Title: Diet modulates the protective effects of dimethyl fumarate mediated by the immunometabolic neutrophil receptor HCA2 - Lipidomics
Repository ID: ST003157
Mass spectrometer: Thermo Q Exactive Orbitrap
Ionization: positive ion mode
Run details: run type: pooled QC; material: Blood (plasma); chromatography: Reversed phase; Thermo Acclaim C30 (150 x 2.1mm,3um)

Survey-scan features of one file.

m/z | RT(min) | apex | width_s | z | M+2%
2034.474 | 11.13 | 2.2e6 | 18 | - | -
748.587 | 11.13 | 1.9e6 | 25 | - | -
1657.155 | 11.13 | 1.4e6 | 15 | - | -
1641.670 | 11.13 | 1.4e6 | 22 | - | -
2050.955 | 11.13 | 1.4e6 | 32 | - | -
2029.456 | 11.13 | 1.3e6 | 28 | 2 | -
2039.970 | 11.13 | 1.2e6 | 22 | - | -
2357.788 | 11.19 | 5.5e6 | 13 | 1 | -
2368.782 | 11.19 | 3.8e6 | 10 | 2 | -
2775.068 | 11.19 | 3.0e6 | 10 | - | -
1572.984 | 11.19 | 2.7e6 | 13 | - | -
1857.372 | 11.19 | 2.5e6 | 10 | - | -
1984.970 | 11.19 | 1.7e6 | 13 | - | -
1240.851 | 11.19 | 1.6e6 | 13 | - | -
1611.155 | 11.19 | 1.4e6 | 22 | - | -
393.043 | 11.19 | 1.3e6 | 13 | - | -
393.294 | 11.19 | 1.2e6 | 10 | - | -
1973.966 | 11.19 | 1.2e6 | 15 | - | -
1634.156 | 11.19 | 1.2e6 | 18 | - | -
1594.847 | 11.19 | 1.0e6 | 15 | - | -
663.453 | 11.19 | 6.7e5 | 35 | - | -
1975.978 | 11.24 | 5.3e6 | 15 | 2 | -
786.720 | 11.24 | 4.8e6 | 18 | - | -
2414.757 | 11.24 | 3.8e6 | 13 | 1 | -
2020.968 | 11.24 | 2.9e6 | 18 | 2 | -
1964.991 | 11.24 | 2.7e6 | 13 | 2 | -
2414.267 | 11.24 | 2.7e6 | 13 | 1 | 93
2448.754 | 11.24 | 2.7e6 | 18 | 1 | -
1974.969 | 11.24 | 2.4e6 | 15 | - | -
2423.762 | 11.24 | 2.1e6 | 13 | - | -
1857.718 | 11.24 | 1.9e6 | 13 | - | -
2426.754 | 11.24 | 1.8e6 | 32 | - | -
2028.965 | 11.24 | 1.6e6 | 15 | 1 | 97
786.763 | 11.24 | 1.6e6 | 15 | - | -
810.092 | 11.24 | 1.4e6 | 41 | - | -
2449.261 | 11.24 | 1.3e6 | 13 | - | -
1628.168 | 11.29 | 4.4e6 | 19 | 2 | -
797.593 | 11.29 | 3.6e6 | 22 | 2 | -
1662.666 | 11.29 | 2.3e6 | 22 | 1 | -
2016.447 | 11.29 | 1.7e6 | 11 | 1 | 84
2016.949 | 11.29 | 1.7e6 | 15 | 2 | -
1188.877 | 11.29 | 1.6e6 | 22 | - | -
1623.660 | 11.29 | 1.5e6 | 19 | 2 | -
787.187 | 11.29 | 1.2e6 | 12 | - | -
1582.670 | 11.29 | 1.2e6 | 15 | - | -
1636.667 | 11.29 | 1.1e6 | 22 | 2 | -
2055.457 | 11.29 | 1.1e6 | 31 | - | -
744.556 | 11.29 | 8.9e5 | 15 | - | -
2457.756 | 11.29 | 8.6e5 | 29 | - | -
818.603 | 11.34 | 4.6e6 | 18 | 1 | -
1235.376 | 11.34 | 4.1e6 | 22 | 2 | -
1576.123 | 11.34 | 3.2e6 | 12 | 1 | 78
1586.659 | 11.34 | 1.7e6 | 12 | - | -
1269.363 | 11.34 | 1.6e6 | 22 | 2 | -
1730.151 | 11.34 | 1.1e6 | 12 | 1 | -
1230.359 | 11.34 | 9.6e5 | 12 | 2 | -
749.507 | 11.34 | 8.6e5 | 29 | - | -
824.557 | 11.38 | 4.2e6 | 29 | 1 | 17
809.085 | 11.38 | 4.2e6 | 20 | - | -
605.551 | 11.38 | 3.4e6 | 14 | 1 | -
808.503 | 11.38 | 1.2e6 | 11 | - | -
882.604 | 11.38 | 1.2e6 | 11 | - | -
1303.361 | 11.38 | 1.1e6 | 11 | - | -
1244.874 | 11.38 | 9.6e5 | 12 | - | -
1243.871 | 11.38 | 7.2e5 | 9 | - | -
890.588 | 11.44 | 1.6e6 | 18 | - | -
820.582 | 11.44 | 9.5e5 | 16 | - | -
845.650 | 11.44 | 9.2e5 | 19 | - | -
887.567 | 11.44 | 6.3e5 | 11 | - | -
848.617 | 11.49 | 4.0e6 | 16 | 1 | 17
944.559 | 11.49 | 3.5e6 | 18 | 1 | 15
893.561 | 11.49 | 2.2e6 | 21 | 1 | -
866.540 | 11.49 | 2.0e6 | 16 | 1 | -
1012.546 | 11.49 | 1.7e6 | 16 | 1 | 16
900.573 | 11.49 | 1.3e6 | 22 | 1 | -
831.638 | 11.49 | 1.0e6 | 14 | 1 | -
806.569 | 11.49 | 8.6e5 | 56 | - | -
934.531 | 11.49 | 5.2e5 | 18 | 1 | -
1026.563 | 11.49 | 4.6e5 | 12 | 1 | -
856.581 | 11.49 | 3.9e5 | 28 | - | -
832.550 | 11.49 | 3.3e5 | 10 | 1 | -
756.557 | 11.49 | 3.1e5 | 31 | - | -
821.082 | 11.49 | 3.1e5 | 11 | - | -
773.587 | 11.49 | 1.5e5 | 12 | - | -
1080.533 | 11.53 | 1.1e6 | 15 | 1 | -
850.552 | 11.53 | 7.7e5 | 16 | 1 | -
870.599 | 11.53 | 6.4e5 | 12 | 1 | -
1148.524 | 11.53 | 5.0e5 | 12 | - | -
771.643 | 11.53 | 3.8e5 | 15 | 1 | -
1094.547 | 11.53 | 3.8e5 | 12 | - | -
961.551 | 11.53 | 3.7e5 | 37 | - | -
911.063 | 11.53 | 3.2e5 | 10 | - | -
1517.941 | 11.53 | 3.1e5 | 9 | 1 | -
1070.509 | 11.53 | 2.7e5 | 15 | - | -
968.556 | 11.53 | 2.3e5 | 9 | - | -
848.553 | 11.53 | 2.3e5 | 12 | - | -
938.586 | 11.53 | 1.7e5 | 9 | - | -
870.661 | 11.57 | 4.6e5 | 22 | - | -
1002.518 | 11.57 | 3.6e5 | 12 | - | -
1500.918 | 11.57 | 3.3e5 | 10 | - | -
1522.897 | 11.57 | 2.7e5 | 9 | 1 | -
663.499 | 11.57 | 2.5e5 | 9 | - | -
1004.521 | 11.57 | 1.8e5 | 12 | - | -
745.623 | 11.61 | 9.7e5 | 19 | 1 | -
665.514 | 11.61 | 3.0e5 | 8 | - | -
1216.508 | 11.61 | 2.3e5 | 9 | - | -
767.609 | 11.61 | 2.1e5 | 13 | - | -
824.615 | 11.64 | 4.3e6 | 20 | 1 | 16
718.575 | 11.64 | 3.3e6 | 20 | 1 | -
748.587 | 11.64 | 2.7e6 | 20 | 1 | 12
835.667 | 11.64 | 1.2e6 | 14 | - | -
1530.149 | 11.64 | 8.3e5 | 11 | 1 | 48
856.505 | 11.64 | 7.9e5 | 11 | 1 | -
740.556 | 11.64 | 6.9e5 | 22 | 1 | -
689.514 | 11.64 | 6.6e5 | 8 | 1 | -
1574.111 | 11.64 | 6.5e5 | 8 | 1 | -
924.495 | 11.64 | 5.7e5 | 8 | - | -
886.591 | 11.64 | 4.0e5 | 8 | - | -
857.650 | 11.64 | 3.3e5 | 11 | - | -
766.537 | 11.69 | 2.7e6 | 11 | 1 | -
788.521 | 11.69 | 1.8e6 | 11 | 1 | -
844.619 | 11.69 | 1.6e6 | 18 | 1 | -
752.561 | 11.69 | 1.2e6 | 13 | 1 | -
780.552 | 11.69 | 6.7e5 | 48 | 1 | -
1552.128 | 11.69 | 6.1e5 | 11 | 1 | -
834.094 | 11.69 | 5.9e5 | 13 | - | -
792.588 | 11.69 | 5.0e5 | 18 | - | -
1442.877 | 11.69 | 4.3e5 | 15 | - | -
807.574 | 11.69 | 4.2e5 | 64 | - | -
1226.892 | 11.69 | 4.0e5 | 20 | 2 | -
684.559 | 11.69 | 3.6e5 | 8 | - | -
1464.855 | 11.69 | 3.3e5 | 8 | 1 | -
631.566 | 11.69 | 3.2e5 | 21 | - | -
804.551 | 11.69 | 2.7e5 | 72 | - | -
830.569 | 11.69 | 2.1e5 | 28 | - | -
1644.193 | 11.71 | 2.9e6 | 13 | 1 | -
770.607 | 11.71 | 2.5e6 | 18 | 1 | -
874.572 | 11.71 | 1.6e6 | 16 | 1 | -
994.574 | 11.71 | 1.4e6 | 19 | 1 | 20
884.615 | 11.71 | 1.1e6 | 15 | 1 | -
1580.161 | 11.71 | 1.1e6 | 10 | 1 | 56
916.557 | 11.71 | 8.4e5 | 16 | 1 | 66
846.636 | 11.71 | 7.8e5 | 18 | 1 | -
766.573 | 11.71 | 7.0e5 | 18 | 1 | -
940.603 | 11.71 | 6.4e5 | 13 | 1 | -
1556.166 | 11.71 | 6.2e5 | 13 | 1 | 52
1633.209 | 11.71 | 5.8e5 | 13 | 1 | -
1130.548 | 11.71 | 5.5e5 | 16 | 1 | -
859.101 | 11.71 | 5.2e5 | 16 | - | -
1251.399 | 11.71 | 4.4e5 | 13 | 2 | -
1579.147 | 11.71 | 3.6e5 | 10 | - | -
984.544 | 11.71 | 3.2e5 | 16 | - | -
1631.219 | 11.71 | 2.3e5 | 21 | - | -
744.591 | 11.76 | 4.7e6 | 16 | 1 | -
796.584 | 11.76 | 4.4e6 | 19 | 1 | -
1694.208 | 11.76 | 3.0e6 | 11 | 1 | 67
1620.192 | 11.76 | 2.9e6 | 16 | 1 | -
1598.209 | 11.76 | 1.9e6 | 16 | 1 | 50
1252.403 | 11.76 | 1.9e6 | 13 | 2 | -
1264.906 | 11.76 | 1.8e6 | 13 | 2 | -
847.099 | 11.76 | 1.3e6 | 16 | 1 | -
1239.397 | 11.76 | 1.3e6 | 13 | 2 | -
943.575 | 11.76 | 1.3e6 | 16 | - | -
1738.195 | 11.76 | 1.1e6 | 13 | 1 | 58
982.690 | 11.76 | 1.1e6 | 13 | 1 | -
864.572 | 11.76 | 8.2e5 | 25 | 1 | -
1062.562 | 11.76 | 8.0e5 | 19 | 1 | -
1608.201 | 11.76 | 7.0e5 | 13 | 1 | 70
1264.406 | 11.76 | 6.7e5 | 13 | - | -
1762.198 | 11.76 | 6.7e5 | 11 | 1 | -
1712.182 | 11.76 | 5.9e5 | 10 | 1 | -
1688.178 | 11.76 | 5.9e5 | 13 | 1 | -
1658.706 | 11.76 | 5.7e5 | 13 | 2 | -
1668.192 | 11.76 | 4.8e5 | 16 | 1 | -
895.666 | 11.76 | 4.7e5 | 19 | 1 | -
1320.391 | 11.76 | 4.7e5 | 16 | 2 | -
1299.403 | 11.76 | 4.6e5 | 12 | - | -
1277.409 | 11.76 | 4.6e5 | 11 | - | -
813.685 | 11.76 | 4.5e5 | 26 | - | -
1275.397 | 11.76 | 4.3e5 | 16 | - | -
822.093 | 11.76 | 4.2e5 | 27 | 1 | -
1654.210 | 11.76 | 3.9e5 | 11 | 1 | -
1633.703 | 11.76 | 3.4e5 | 16 | 2 | -
1285.893 | 11.76 | 3.2e5 | 11 | 2 | -
1273.383 | 11.76 | 3.1e5 | 12 | 2 | -
1076.578 | 11.76 | 3.0e5 | 18 | - | -
1011.564 | 11.76 | 2.7e5 | 18 | - | -
802.577 | 11.76 | 2.6e5 | 15 | - | -
1294.884 | 11.76 | 2.4e5 | 16 | 2 | -
880.590 | 11.76 | 2.3e5 | 12 | - | -
1624.224 | 11.82 | 4.3e6 | 13 | 1 | 43
850.572 | 11.82 | 1.9e6 | 18 | 1 | 24
842.603 | 11.82 | 1.3e6 | 18 | 1 | -
798.543 | 11.82 | 1.0e6 | 12 | 1 | -
916.601 | 11.82 | 7.6e5 | 30 | 1 | -
1589.170 | 11.82 | 6.5e5 | 12 | 1 | -
635.541 | 11.82 | 5.6e5 | 12 | 1 | -
1612.158 | 11.82 | 5.3e5 | 12 | - | -
984.590 | 11.82 | 3.6e5 | 27 | - | -
775.530 | 11.82 | 3.5e5 | 17 | - | -
1261.387 | 11.82 | 3.1e5 | 16 | 2 | -
1052.579 | 11.82 | 2.8e5 | 25 | - | -
1660.216 | 11.82 | 2.6e5 | 21 | - | -
1342.381 | 11.82 | 2.6e5 | 15 | - | -
1307.883 | 11.82 | 2.6e5 | 16 | 2 | -
797.655 | 11.86 | 1.6e6 | 14 | 1 | -
919.577 | 11.86 | 1.3e6 | 23 | 1 | -
1038.562 | 11.86 | 1.2e6 | 30 | 1 | -
835.100 | 11.86 | 1.1e6 | 15 | 1 | -
892.558 | 11.86 | 1.0e6 | 27 | - | -
820.522 | 11.86 | 5.2e5 | 14 | 1 | -
871.665 | 11.86 | 5.2e5 | 32 | 1 | -
987.566 | 11.86 | 2.6e5 | 28 | - | -
970.574 | 11.91 | 1.9e6 | 27 | 1 | 17
791.615 | 11.91 | 8.1e5 | 27 | 1 | 13
1106.550 | 11.91 | 7.8e5 | 30 | 1 | 25
1174.538 | 11.91 | 3.8e5 | 28 | 1 | -
819.637 | 11.91 | 2.4e5 | 14 | - | -
932.561 | 11.91 | 1.8e5 | 30 | - | -
613.556 | 11.96 | 5.9e5 | 15 | 1 | -
1028.533 | 11.96 | 3.3e5 | 26 | 1 | 39
1580.198 | 11.96 | 2.8e5 | 14 | 1 | -
1120.569 | 11.96 | 2.3e5 | 19 | - | -
1554.183 | 11.96 | 1.9e5 | 12 | 1 | -
829.605 | 11.96 | 1.8e5 | 13 | - | -
605.551 | 11.96 | 1.4e5 | 12 | - | -
742.574 | 11.99 | 2.8e6 | 19 | 1 | -
816.588 | 11.99 | 1.0e6 | 19 | 1 | -
884.575 | 11.99 | 1.9e5 | 12 | - | -
1096.521 | 11.99 | 1.8e5 | 18 | - | -
867.546 | 11.99 | 1.5e5 | 16 | - | -
764.618 | 11.99 | 1.3e5 | 12 | - | -
856.543 | 11.99 | 1.2e5 | 10 | - | -
845.652 | 11.99 | 1.2e5 | 15 | - | -
960.545 | 12.02 | 3.4e5 | 28 | - | -
828.631 | 12.02 | 2.5e5 | 13 | - | -
1486.919 | 12.02 | 1.4e5 | 15 | - | -
1148.524 | 12.02 | 1.3e5 | 24 | - | -
1123.541 | 12.02 | 1.3e5 | 16 | - | -
1080.533 | 12.05 | 1.9e5 | 21 | 1 | -
1490.874 | 12.05 | 1.7e5 | 11 | 1 | 53
846.599 | 12.07 | 3.2e6 | 16 | 1 | -
914.587 | 12.07 | 9.0e5 | 17 | 1 | -
754.575 | 12.07 | 3.6e5 | 11 | 1 | -
837.585 | 12.07 | 3.6e5 | 13 | - | -
771.640 | 12.07 | 3.1e5 | 13 | - | -
1468.894 | 12.07 | 2.8e5 | 11 | 1 | -
873.659 | 12.07 | 2.0e5 | 15 | - | -
1053.582 | 12.07 | 1.4e5 | 14 | - | -
904.559 | 12.11 | 2.2e5 | 13 | 1 | -
1097.526 | 12.11 | 1.5e5 | 18 | - | -
1050.565 | 12.11 | 1.4e5 | 13 | - | -
931.577 | 12.11 | 1.4e5 | 17 | - | -
1040.534 | 12.11 | 1.4e5 | 9 | 1 | 65
1118.551 | 12.11 | 1.2e5 | 11 | - | -
746.664 | 12.11 | 1.2e5 | 16 | 1 | -
883.669 | 12.11 | 1.1e5 | 8 | - | -
563.466 | 12.14 | 6.2e5 | 16 | 1 | -
982.575 | 12.14 | 2.0e5 | 16 | 1 | -
861.686 | 12.14 | 1.9e5 | 14 | 1 | -
972.546 | 12.14 | 1.6e5 | 16 | 1 | -
804.592 | 12.14 | 1.2e5 | 13 | - | -
794.571 | 12.18 | 1.3e6 | 13 | 1 | -
653.552 | 12.18 | 2.8e5 | 13 | 1 | -
816.552 | 12.18 | 2.7e5 | 13 | 1 | -
838.537 | 12.18 | 2.0e5 | 11 | 1 | -
631.568 | 12.21 | 8.6e5 | 11 | 1 | 12
639.498 | 12.21 | 8.4e5 | 14 | 1 | 9
702.545 | 12.21 | 5.5e5 | 15 | 1 | -
691.529 | 12.21 | 5.0e5 | 12 | 1 | -
913.580 | 12.21 | 3.3e5 | 14 | - | -
908.625 | 12.21 | 3.0e5 | 14 | 1 | -
629.552 | 12.21 | 3.0e5 | 14 | 1 | -
935.565 | 12.21 | 2.7e5 | 11 | 1 | 27
634.542 | 12.21 | 2.0e5 | 15 | - | -
724.528 | 12.21 | 1.8e5 | 13 | 1 | -
686.574 | 12.21 | 1.7e5 | 9 | - | -
746.514 | 12.21 | 1.3e5 | 13 | 1 | -
669.547 | 12.21 | 1.1e5 | 9 | - | -
589.481 | 12.24 | 1.8e6 | 13 | 1 | 8
770.571 | 12.24 | 6.7e5 | 12 | 1 | -
549.489 | 12.24 | 3.0e5 | 12 | 1 | -
792.554 | 12.24 | 1.9e5 | 12 | 1 | -
584.527 | 12.24 | 1.5e5 | 12 | - | -
778.577 | 12.27 | 4.1e6 | 13 | 1 | 15
773.626 | 12.27 | 1.9e6 | 28 | 1 | -
800.560 | 12.27 | 9.2e5 | 16 | 1 | 14
637.557 | 12.27 | 8.9e5 | 13 | 1 | 11
822.541 | 12.27 | 7.4e5 | 11 | 1 | -
890.528 | 12.27 | 3.3e5 | 11 | 1 | -
958.516 | 12.27 | 2.7e5 | 11 | 1 | -
1026.504 | 12.27 | 1.7e5 | 10 | 1 | -
1094.492 | 12.27 | 1.2e5 | 11 | 1 | -
660.558 | 12.29 | 1.0e6 | 14 | 1 | 11
958.692 | 12.29 | 9.6e5 | 14 | 1 | 20
643.531 | 12.29 | 4.7e5 | 14 | 1 | -
681.486 | 12.29 | 4.2e5 | 14 | 1 | -
625.521 | 12.29 | 2.8e5 | 12 | 1 | -
980.674 | 12.29 | 1.9e5 | 12 | 1 | -
665.513 | 12.34 | 4.6e6 | 14 | 1 | 11
589.557 | 12.34 | 2.0e5 | 12 | 1 | -
822.637 | 12.37 | 2.5e6 | 23 | 1 | -
1026.562 | 12.37 | 2.5e5 | 22 | - | -
728.561 | 12.37 | 2.4e5 | 14 | 1 | -
339.290 | 12.37 | 1.2e5 | 12 | - | -
701.512 | 12.37 | 1.1e5 | 9 | - | -
615.496 | 12.40 | 2.1e6 | 12 | 1 | -
770.607 | 12.40 | 1.9e6 | 19 | 1 | -
774.542 | 12.40 | 1.8e6 | 12 | 1 | -
796.526 | 12.40 | 1.1e6 | 12 | 1 | -
984.706 | 12.40 | 9.3e5 | 12 | 1 | 21
864.509 | 12.40 | 4.8e5 | 15 | 1 | -
844.620 | 12.40 | 4.7e5 | 24 | 1 | -
605.551 | 12.40 | 4.0e5 | 17 | 1 | -
575.504 | 12.40 | 3.9e5 | 12 | - | -
792.589 | 12.40 | 3.6e5 | 15 | 1 | -
958.573 | 12.40 | 3.6e5 | 21 | 1 | -
932.499 | 12.40 | 3.6e5 | 12 | 1 | -
610.541 | 12.40 | 3.5e5 | 12 | - | -
907.575 | 12.40 | 2.1e5 | 19 | 1 | -
1662.845 | 12.40 | 1.9e5 | 16 | 1 | -
1000.488 | 12.40 | 1.9e5 | 12 | - | -
1064.577 | 12.40 | 1.8e5 | 18 | - | -
819.913 | 12.40 | 1.7e5 | 12 | - | -
393.297 | 12.40 | 1.5e5 | 45 | - | -
1162.538 | 12.40 | 1.3e5 | 16 | - | -
848.541 | 12.40 | 1.3e5 | 44 | - | -
1068.473 | 12.40 | 1.2e5 | 12 | - | -
818.603 | 12.45 | 4.8e6 | 15 | 1 | -
890.586 | 12.45 | 1.9e6 | 16 | 1 | -
1526.868 | 12.45 | 1.6e6 | 15 | 1 | 47
774.930 | 12.45 | 1.3e6 | 15 | 2 | -
611.541 | 12.45 | 7.4e5 | 12 | 1 | -
1594.857 | 12.45 | 6.9e5 | 15 | 1 | 49
886.591 | 12.45 | 4.7e5 | 19 | 1 | 20
1527.371 | 12.45 | 4.5e5 | 11 | 1 | -
1464.894 | 12.45 | 4.1e5 | 15 | 1 | 90
1515.879 | 12.45 | 3.6e5 | 11 | 2 | -
1175.238 | 12.45 | 3.1e5 | 11 | - | -
1193.740 | 12.45 | 2.9e5 | 11 | 2 | -
1608.129 | 12.45 | 2.8e5 | 13 | 1 | -
996.592 | 12.45 | 2.5e5 | 18 | 1 | -
1584.825 | 12.45 | 2.3e5 | 16 | 1 | 77
1611.848 | 12.45 | 2.3e5 | 13 | 1 | -
880.556 | 12.45 | 2.1e5 | 19 | 1 | -
1094.549 | 12.45 | 2.0e5 | 17 | 1 | -
1162.697 | 12.45 | 1.8e5 | 10 | - | -
1280.830 | 12.45 | 1.7e5 | 24 | - | -
842.916 | 12.45 | 1.6e5 | 15 | 2 | -
1223.721 | 12.45 | 1.5e5 | 22 | - | -
1730.829 | 12.45 | 1.5e5 | 15 | - | -
1477.123 | 12.45 | 1.5e5 | 12 | 1 | -
1520.859 | 12.45 | 1.4e5 | 18 | 1 | -
1590.182 | 12.45 | 1.3e5 | 10 | - | -
1652.815 | 12.45 | 1.2e5 | 15 | - | -
1198.988 | 12.45 | 1.2e5 | 14 | - | -
928.602 | 12.50 | 1.2e6 | 18 | 1 | 19
850.573 | 12.50 | 9.8e5 | 18 | 1 | -
812.555 | 12.50 | 8.4e5 | 16 | 1 | -
1180.734 | 12.50 | 5.8e5 | 15 | 2 | -
813.700 | 12.50 | 5.2e5 | 18 | - | -
871.667 | 12.50 | 4.3e5 | 16 | 1 | -
850.630 | 12.50 | 4.0e5 | 28 | 1 | 27
1634.216 | 12.50 | 4.0e5 | 8 | 1 | 40
1564.168 | 12.50 | 3.3e5 | 13 | 1 | -
1672.222 | 12.50 | 2.6e5 | 12 | 1 | -
1215.228 | 12.50 | 2.4e5 | 13 | - | -
838.548 | 12.50 | 2.0e5 | 15 | - | -
1613.237 | 12.50 | 2.0e5 | 10 | - | -
1169.743 | 12.50 | 1.9e5 | 11 | 2 | -
848.107 | 12.50 | 1.9e5 | 14 | - | -
1587.150 | 12.50 | 1.8e5 | 17 | - | -
828.599 | 12.50 | 1.8e5 | 15 | 2 | -
1215.731 | 12.50 | 1.7e5 | 12 | - | -
1027.565 | 12.50 | 1.5e5 | 21 | - | -
897.680 | 12.50 | 1.3e5 | 11 | - | -
919.576 | 12.54 | 8.4e5 | 18 | 1 | -
892.557 | 12.54 | 6.2e5 | 18 | 1 | -
1646.207 | 12.54 | 5.4e5 | 14 | 1 | 83
1187.961 | 12.54 | 5.0e5 | 12 | 1 | 37
835.099 | 12.54 | 3.3e5 | 14 | - | -
725.163 | 12.54 | 3.2e5 | 9 | 1 | 42
503.108 | 12.54 | 2.5e5 | 12 | - | -
1028.532 | 12.54 | 2.2e5 | 20 | 1 | -
1576.547 | 12.54 | 1.9e5 | 12 | - | -
945.595 | 12.54 | 1.7e5 | 14 | - | -
888.648 | 12.54 | 1.5e5 | 18 | 1 | -
918.569 | 12.54 | 1.4e5 | 17 | - | -
600.520 | 12.58 | 3.5e6 | 16 | 1 | -
970.574 | 12.58 | 1.6e6 | 15 | 1 | 19
1038.562 | 12.58 | 9.3e5 | 15 | 1 | 21
621.449 | 12.58 | 6.1e5 | 14 | 1 | -
1106.550 | 12.58 | 5.6e5 | 15 | 1 | 31
1624.225 | 12.58 | 4.7e5 | 12 | 1 | 58
916.602 | 12.58 | 4.3e5 | 18 | 1 | -
1174.537 | 12.58 | 3.4e5 | 17 | 1 | -
383.315 | 12.58 | 3.1e5 | 10 | - | -
1052.576 | 12.58 | 2.6e5 | 12 | 1 | -
960.543 | 12.58 | 2.5e5 | 20 | - | -
987.564 | 12.58 | 2.4e5 | 16 | - | -
